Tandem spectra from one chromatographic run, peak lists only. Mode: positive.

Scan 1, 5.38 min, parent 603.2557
VS, 70-100%: 365.1357
M, 10-30%: 261.1077	366.1372
W, 0-10%: 337.1012	262.1107	291.1929	280.1273	357.0068	365.1940	487.2442	392.2604	525.2855	401.2222	495.5084	269.0584	393.1844	329.0656	228.9813	274.9065	547.2811	338.1024	227.1762	487.7024	367.2011	345.0817	155.1098	191.0659	409.0548

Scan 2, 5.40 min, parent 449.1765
VS, 70-100%: 449.1739
M, 10-30%: 333.0897	215.0239	229.0678	197.0100	240.1155	247.0882	167.0267
W, 0-10%: 97.1009	181.0623	163.1095	347.1217	366.8507	303.9394	421.0663	327.1379	291.9927	244.1262	133.0981	292.9149	216.1200	235.1306	109.1019	189.1204	277.0215	347.1777	397.2227	405.0070

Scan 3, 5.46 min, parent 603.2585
VS, 70-100%: 365.1335
M, 10-30%: 366.1405	261.1111
W, 0-10%: 337.1054	303.9955	102.0662	304.1349	233.1472	207.1410	173.1133	438.0915	421.0675	398.7201	398.7514	264.1353	363.2135	369.2202	195.0980	365.8545	375.1173	271.1619	299.9274	309.0791	285.0606	393.1835	514.8618	133.0826	293.0383

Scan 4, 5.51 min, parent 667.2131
VS, 70-100%: 353.0980
S, 30-70%: 337.1031
M, 10-30%: 354.1003	338.1059
W, 0-10%: 609.2473

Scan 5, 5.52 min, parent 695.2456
VS, 70-100%: 365.1343	353.0980
M, 10-30%: 366.1377	354.1014
W, 0-10%: 337.1050	355.1010	367.1468	381.0884	149.0601	335.1664

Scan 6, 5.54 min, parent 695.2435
VS, 70-100%: 353.0979	365.1348
M, 10-30%: 366.1358	354.1013
W, 0-10%: 337.1046	367.1357	233.0789	659.8683

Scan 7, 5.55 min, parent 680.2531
VS, 70-100%: 353.0972
S, 30-70%: 365.1337	337.1025
M, 10-30%: 366.1385	354.1028
W, 0-10%: 338.1103

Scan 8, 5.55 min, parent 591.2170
VS, 70-100%: 353.0979
M, 10-30%: 354.1004	261.1060	337.1007
W, 0-10%: 365.1288	233.0875	167.0726	277.1764	338.1063	262.1095	251.1209	283.0413	215.1375	231.1297	228.1311	351.2180	372.1773	333.1596	491.0839	304.1691	170.0914	318.8780	257.0586	249.1559	293.1585	304.9884	513.0969	347.7113

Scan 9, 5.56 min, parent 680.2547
VS, 70-100%: 365.1345
S, 30-70%: 337.1038
M, 10-30%: 353.0973	366.1399	338.1089
W, 0-10%: 354.1030	367.1444	243.0964

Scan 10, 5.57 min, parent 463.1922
VS, 70-100%: 463.1936
M, 10-30%: 461.2823	347.1050	163.1051	125.1012	105.0691
W, 0-10%: 149.0618	251.1212	250.9653	193.1967	325.1518	150.0703	355.1119	230.2481	435.1544	336.1377	251.1020	106.0424	166.1008	318.9417	173.1341	234.0803	391.1195	193.0823	378.9358	263.1341	139.0729	285.0580

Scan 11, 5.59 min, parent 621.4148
VS, 70-100%: 621.4160
M, 10-30%: 337.1050
W, 0-10%: 353.0924	319.2443	365.1395	366.1365	619.3356	280.1945	104.1104	481.3909	304.0923	425.3118	425.3499	269.0228	112.9727	193.0788	143.1047	431.3096	412.8457	285.1823	477.9762	359.0133	149.0606	311.1968	555.3115	278.1766	263.2087	235.1002

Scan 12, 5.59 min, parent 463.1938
VS, 70-100%: 463.1909
M, 10-30%: 233.0812	347.1046
W, 0-10%: 354.1190	195.0974	361.1945	285.0602	234.0822	205.1909	234.0618	447.2530	194.0399	171.0646	198.0751	200.0587	446.1518	151.0392	179.0725	228.9689	155.1060	268.1169	348.1078	329.8762	351.1940	272.0961	193.0834	344.0527	151.0706

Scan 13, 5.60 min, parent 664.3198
VS, 70-100%: 337.1036	353.0970
M, 10-30%: 227.1405
W, 0-10%: 365.1352	354.1024	225.1242	347.1870	169.1012	337.1707	185.1354	233.0732	440.9584	237.1012	335.2143	520.9335	167.0349	338.1596	338.1069	467.2208	251.1064	351.2109	143.0708	464.9962	609.2400	110.9585	333.2028	389.6921	557.0663

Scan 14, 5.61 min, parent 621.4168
VS, 70-100%: 621.4154
M, 10-30%: 277.1809	337.1153	365.1362	353.0984	307.2068	309.1133	233.0788
W, 0-10%: 504.3618	247.1643	382.2063	217.0744	493.9742	398.0804	145.0467	342.1560	307.1161	503.9275	227.1313	329.1661	142.9408	221.1150	402.6576	307.1499	342.0827	129.0722	479.2548	115.0656

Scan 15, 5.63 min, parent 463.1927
VS, 70-100%: 463.1920
S, 30-70%: 347.1112
W, 0-10%: 233.0765	215.0198	243.0862	432.9134	423.0513	149.0573	348.1321	121.0255	299.1248	333.0948	188.0154	355.0977	267.0182	383.2208	151.0737	197.0115	281.0216	211.1452	365.1953	223.9044	379.0672	225.9979	461.2705	272.9384	157.1467	199.0411

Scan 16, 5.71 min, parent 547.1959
VS, 70-100%: 337.1036
M, 10-30%: 233.0784	338.1038
W, 0-10%: 545.3566	303.1140	219.0512	234.0786	261.1138	235.1262	105.0292	238.0950	269.1300	177.1131	309.0393	272.1468	183.0186	281.0317	126.0887	97.1026	98.9741	105.0690	442.2947	365.1929	487.1895	213.1089	405.2550	244.0527	164.9175

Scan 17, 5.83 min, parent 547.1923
VS, 70-100%: 337.1032
M, 10-30%: 338.1075	233.0767
W, 0-10%: 293.2047	371.1842	365.1309	253.0534	151.1131	545.3348

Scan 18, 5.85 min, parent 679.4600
VS, 70-100%: 365.1352
S, 30-70%: 679.4600	337.1021
M, 10-30%: 366.1369	338.1077
W, 0-10%: 365.1931	367.1425	335.1733

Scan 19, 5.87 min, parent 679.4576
VS, 70-100%: 365.1345
S, 30-70%: 337.1027	679.4573
M, 10-30%: 366.1385
W, 0-10%: 338.1060	335.0895	339.1074

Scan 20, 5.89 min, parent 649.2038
VS, 70-100%: 337.1024
M, 10-30%: 338.1089	335.0869
W, 0-10%: 335.2204	336.0862

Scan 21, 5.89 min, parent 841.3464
VS, 70-100%: 841.3497
S, 30-70%: 781.3278
M, 10-30%: 337.1036	199.1462	339.2035	122.0695	399.0530
W, 0-10%: 722.3062	782.3452	365.1414	133.0627	494.1132	237.1265	601.2526	145.0621	661.2633	781.2704	273.1649	247.1289	730.1230	193.0501	473.2526	149.0921	273.1083	291.1589	488.7791	177.0899	329.0984

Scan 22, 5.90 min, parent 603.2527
VS, 70-100%: 365.1349
M, 10-30%: 261.1078	366.1368	337.0993
W, 0-10%: 338.1122	476.6620	535.2247	455.1617	539.1918	367.1381	185.1180	289.0935	403.1212	105.0287	119.0826	205.0784	377.1432	109.0676	239.0879	222.9612	271.1167	551.3338	386.1090	478.5811	167.0616	262.1157	317.2443	93.0770

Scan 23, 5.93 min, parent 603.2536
VS, 70-100%: 365.1328
M, 10-30%: 366.1349	261.1084	337.1051
W, 0-10%: 291.1906	196.0830	377.2454	267.1589	535.3216	562.8072	152.1259	275.1262	297.0955	391.2411	350.1690	243.0995	116.0612	164.9192	391.1959	289.1337	278.9771	163.0726	312.1176	291.1528	141.0900	157.0871	142.0195	367.1533

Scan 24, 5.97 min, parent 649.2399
VS, 70-100%: 337.1030
M, 10-30%: 338.1080	307.0920
W, 0-10%: 365.1327	308.0973	307.2200	366.1344

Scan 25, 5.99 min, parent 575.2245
VS, 70-100%: 337.1039
S, 30-70%: 261.1074	365.1349
M, 10-30%: 338.1053
W, 0-10%: 366.1341	262.1133	233.0790	335.2203	80.0521	263.1562	397.3079	103.0627	217.0605	259.0953	285.0844	263.1140	85.0629	251.1275	339.1070	536.9172	205.1098	267.1599	245.1639	243.0860	352.2470	141.0831	439.0959	171.0999

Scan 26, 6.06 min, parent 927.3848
VS, 70-100%: 927.3851
S, 30-70%: 923.0160
M, 10-30%: 867.3647	924.0142
W, 0-10%: 365.1317	369.0859	868.3856	265.1453	794.0563	233.0758	651.3183	730.4082	324.1667	459.1558	305.1639	95.0872	145.0251	337.1061	270.1709	564.6391	129.0705	807.3430	705.0139	146.1032	584.1337	452.7326	184.1029	540.8433

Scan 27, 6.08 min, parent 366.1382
VS, 70-100%: 105.0343	149.0598
M, 10-30%: 150.0620
W, 0-10%: 106.0392	366.1357	123.1174	181.0489	212.0882	217.0437	225.1211	215.0615	151.0686	309.0817	267.0462	169.0471	239.0847	149.0951	306.2044	305.9518	167.1101	176.0929	112.0359	168.9021	180.9752	121.0278	339.1190	237.0223	244.0985

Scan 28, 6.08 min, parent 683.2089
VS, 70-100%: 337.1034
S, 30-70%: 338.1070	366.1372	365.1356
M, 10-30%: 217.0457	369.0918	339.1097	365.0985
W, 0-10%: 366.1037	367.1442	370.0938	679.4494	437.1898	149.0588	367.1133	337.2355	409.2611	445.2255	470.0521	295.0918	105.0690	81.0630	349.9818	181.0486	259.1183	269.0886	207.0896	493.9741

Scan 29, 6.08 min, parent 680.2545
VS, 70-100%: 365.1341
S, 30-70%: 337.1038
M, 10-30%: 366.1367	338.1079
W, 0-10%: 217.0466	369.0913	335.2168	437.2005	677.4422	339.1108	370.0993	438.1908	337.2348

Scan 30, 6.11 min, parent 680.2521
VS, 70-100%: 365.1346
S, 30-70%: 337.1041
M, 10-30%: 366.1389
W, 0-10%: 338.1073	437.1922	335.2145	243.0962	438.1999	367.1380

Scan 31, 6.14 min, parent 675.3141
VS, 70-100%: 365.1358
S, 30-70%: 437.1915	337.1019
M, 10-30%: 163.0767
W, 0-10%: 438.2001	343.1503	335.2278	461.2612	184.0617	357.2054	249.0510	387.1995	134.0871	209.0680	672.4670	161.1380	401.2344	201.0331	240.1510	367.1308	415.1800	164.0751	403.2624	175.1488	255.1577	330.2134	439.1825	393.1860

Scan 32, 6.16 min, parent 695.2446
VS, 70-100%: 381.1298
S, 30-70%: 337.1028
M, 10-30%: 382.1306
W, 0-10%: 338.1052	365.1358	341.1875	383.1333	381.1969	337.2329	379.1223	693.4280	336.2209	351.1860	383.1915

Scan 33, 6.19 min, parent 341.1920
VS, 70-100%: 105.0333
M, 10-30%: 341.1941	163.0786
W, 0-10%: 228.0057	213.0463	125.0923	164.9159	286.0280	182.0561	217.0754	106.0361	245.1069	145.0678	215.0169	159.1376	144.9932	204.0578	164.0822	271.9550	203.0763	206.8933	191.0347	179.0034	259.0404	233.1026	287.1174	277.0681	297.1764

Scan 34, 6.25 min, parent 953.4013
VS, 70-100%: 953.3977
M, 10-30%: 806.6704	275.1744
W, 0-10%: 311.1205	451.2454	580.2567	233.0786	678.3662	165.1282	382.1223	674.8593	898.8152	587.8740	365.1287	857.8948	673.4292	429.2491	267.0944	378.6588	477.2189	495.2804	512.2723	295.1591	677.0068	171.1150	273.2224	713.4198	350.2143

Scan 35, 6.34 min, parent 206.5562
VS, 70-100%: 105.0336	197.0096
S, 30-70%: 179.0013
M, 10-30%: 160.9908	199.0445	180.0030
W, 0-10%: 147.9824	202.0152	165.9949	184.0043	161.9967	198.0110	107.0382	106.0392	181.0343	203.0171	119.0300	118.0029	166.9957	190.0807	71.9529	172.0798	116.9996	159.0443	162.0796	78.0386

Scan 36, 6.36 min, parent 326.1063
VS, 70-100%: 149.0591
S, 30-70%: 105.0335
M, 10-30%: 225.0593	199.0445
W, 0-10%: 150.0617	303.0705	106.0360	181.0342	311.0750	207.0491	251.0760	226.0628	200.0477	163.0226	189.0385

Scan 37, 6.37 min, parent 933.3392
VS, 70-100%: 619.2230
S, 30-70%: 620.2244
M, 10-30%: 637.2338	621.2233
W, 0-10%: 638.2363	469.0455	669.3252	622.2238

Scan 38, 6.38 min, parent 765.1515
VS, 70-100%: 469.0453
S, 30-70%: 451.0352
M, 10-30%: 470.0501
W, 0-10%: 471.0454	452.0370	669.3275	337.1003	453.0424	371.0804	389.0925	149.0572

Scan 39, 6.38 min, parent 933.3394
VS, 70-100%: 619.2221
S, 30-70%: 620.2246
M, 10-30%: 637.2311	621.2234
W, 0-10%: 638.2379	669.3246	622.2371	639.2394	451.0364	469.0428

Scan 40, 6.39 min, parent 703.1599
VS, 70-100%: 407.0550
S, 30-70%: 409.0534	389.0434
M, 10-30%: 408.0588
W, 0-10%: 391.0426	410.0591	390.0426	215.0214	411.0512	149.0579	425.0726	285.0617	184.0705	386.1621	386.0956	390.1973	389.1900

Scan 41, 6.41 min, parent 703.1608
VS, 70-100%: 407.0550
S, 30-70%: 389.0449	409.0548
M, 10-30%: 408.0591
W, 0-10%: 391.0428	410.0552	149.0570	390.0500	215.0179	285.0660	371.0770	184.0755	425.0657

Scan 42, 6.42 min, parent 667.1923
VS, 70-100%: 353.0770
M, 10-30%: 373.2241	351.1182	337.1014
W, 0-10%: 354.0791	391.2356	355.0725	355.2083	334.0886	374.2333	338.1046	371.2082	352.1168	665.4374	353.1988	373.2641	351.1768	367.1760	369.1914	370.1999

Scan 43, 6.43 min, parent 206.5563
VS, 70-100%: 105.0331
S, 30-70%: 197.0142	179.0006
M, 10-30%: 198.0165	160.9882	165.9916	199.0520	202.0140	147.9862	184.0016
W, 0-10%: 185.0032	200.9817	118.0058	165.0209	180.0013	183.0378	77.0392	105.0895	123.0163	173.0074	106.0354	111.0522

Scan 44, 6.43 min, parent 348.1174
VS, 70-100%: 149.0605
S, 30-70%: 105.0336
M, 10-30%: 163.0748	295.1051	225.0766	150.0654
W, 0-10%: 164.0807	255.0023	201.0501	97.0571	230.9901	228.0817	252.0759	207.0790	227.0577	205.1494	265.0838	346.2207	208.0641	221.1522	203.1074	253.1400	181.0949	199.0439	207.0562	305.1543	269.0840	289.1018

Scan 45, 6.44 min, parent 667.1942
VS, 70-100%: 353.0780	337.1028
M, 10-30%: 338.1081	351.1197	373.2306	391.2394	354.0812	355.0793
W, 0-10%: 665.4468	371.2088	355.2169	334.0903	369.1925	149.0596	374.2246	339.1132	351.2074	352.1296	367.1780	225.1116	351.2637	350.1841	403.1971	372.2130	353.1886	389.2177	667.1896	453.0656

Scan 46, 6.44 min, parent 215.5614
VS, 70-100%: 197.0107	105.0333
S, 30-70%: 160.9903	179.0000
M, 10-30%: 202.0107	106.0367	165.9931
W, 0-10%: 203.0156	172.0863	77.0472	173.0105	198.0202	161.9920	147.9840	194.9006

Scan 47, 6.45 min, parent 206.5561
VS, 70-100%: 105.0325
S, 30-70%: 197.0121	160.9910	179.0012
M, 10-30%: 202.0148	184.0051
W, 0-10%: 116.9959	199.0419	198.0164	106.0378	77.0376	197.9862	150.0642	161.0194	185.0061	182.0343	128.0637	163.0784	147.9997	181.0044	179.1174	148.9875	166.0021	180.0135	163.0233	165.0189	203.0094

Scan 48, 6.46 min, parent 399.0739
VS, 70-100%: 215.0196	149.0602
S, 30-70%: 105.0328	197.0095
M, 10-30%: 399.0703	179.0045	149.0221	238.0336	258.1265	249.0486	184.0039	160.8924	128.0654	185.0952
W, 0-10%: 97.9905	205.0426	257.1075	161.1316	291.1616	139.0737	198.0751	223.0290	163.0789	233.0378	199.1083	216.0254	173.0240	97.0679

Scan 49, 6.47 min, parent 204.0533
VS, 70-100%: 105.0328
S, 30-70%: 202.0142	179.0009	147.9870	77.0452
M, 10-30%: 184.0001	134.0616	90.9831	160.9951	175.1493	141.0498	103.0936	106.0372	77.0288	117.0002	165.9944

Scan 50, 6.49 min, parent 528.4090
VS, 70-100%: 525.1722
S, 30-70%: 526.1772	105.0334
M, 10-30%: 149.0602	133.0851	372.0819
W, 0-10%: 333.0899	404.1420	389.0926	403.1472	475.0978	355.1035	371.0768	431.2682	326.1164	159.0443	245.0729	199.1011	404.1822	131.0836	315.0990	319.1123	273.2483	391.2420	130.0494	129.0682	304.1203	158.9059

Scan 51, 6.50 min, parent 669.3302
VS, 70-100%: 373.2255
S, 30-70%: 353.0781	391.2347	355.2144
M, 10-30%: 374.2266	669.3278	337.1024	354.0796	338.1063
W, 0-10%: 357.1828	371.2075	392.2409	353.1982	356.2168	167.0669	375.2238	355.0732	666.4484	355.2901	325.1568	667.4490	393.2261	372.2226	339.2477	239.0883	261.0960	285.0710	359.2138

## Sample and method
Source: Homo sapiens
MS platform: maXis
Study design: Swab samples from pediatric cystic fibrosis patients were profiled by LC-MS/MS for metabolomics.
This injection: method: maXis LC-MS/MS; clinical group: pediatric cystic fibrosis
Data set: Pediatric CF samples
Accession: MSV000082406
